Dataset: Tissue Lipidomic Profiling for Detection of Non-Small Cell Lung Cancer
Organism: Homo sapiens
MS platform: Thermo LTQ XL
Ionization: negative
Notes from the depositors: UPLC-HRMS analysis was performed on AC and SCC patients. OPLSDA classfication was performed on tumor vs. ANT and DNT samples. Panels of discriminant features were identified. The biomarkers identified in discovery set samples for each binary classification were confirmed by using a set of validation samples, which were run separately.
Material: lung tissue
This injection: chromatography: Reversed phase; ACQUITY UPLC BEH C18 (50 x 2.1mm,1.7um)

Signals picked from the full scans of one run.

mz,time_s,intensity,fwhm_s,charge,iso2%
134.893,741,1.5e5,39,-,-
223.062,741,1.2e5,175,-,-
294.179,741,9.9e4,29,-,-
163.014,741,9.3e4,96,-,-
162.066,741,9.0e4,103,-,-
293.069,741,8.6e4,45,-,-
159.055,741,8.1e4,136,-,-
260.983,741,8.0e4,138,-,-
165.905,741,7.0e4,89,-,-
278.093,742,4.4e5,39,-,-
225.012,742,2.4e5,63,-,-
123.901,742,1.1e5,114,-,-
195.067,742,1.0e5,104,-,-
325.094,742,9.9e4,45,-,-
187.025,742,9.7e4,163,-,-
341.125,744,5.2e5,54,-,-
290.069,744,4.6e5,55,-,-
163.907,744,1.4e5,58,-,-
159.067,744,1.3e5,67,-,-
162.981,744,1.1e5,76,-,-
151.060,745,3.7e5,290,-,-
120.019,745,1.1e5,135,-,-
426.126,745,9.5e4,40,-,-
470.127,745,9.4e4,33,-,-
163.050,745,9.4e4,80,-,-
123.019,745,8.3e4,145,-,-
118.991,745,7.8e4,153,-,-
226.037,745,7.1e4,133,-,-
236.105,745,7.0e4,144,-,-
130.040,746,3.3e5,147,-,-
847.657,746,1.7e5,28,-,-
178.977,746,1.3e5,111,-,-
137.034,746,1.3e5,70,-,-
162.030,746,1.1e5,60,-,-
109.998,746,9.5e4,229,-,-
174.860,746,7.8e4,47,-,-
177.859,746,7.0e4,42,-,-
145.051,747,1.9e5,90,-,-
340.130,747,1.6e5,41,-,-
289.073,747,1.3e5,48,-,-
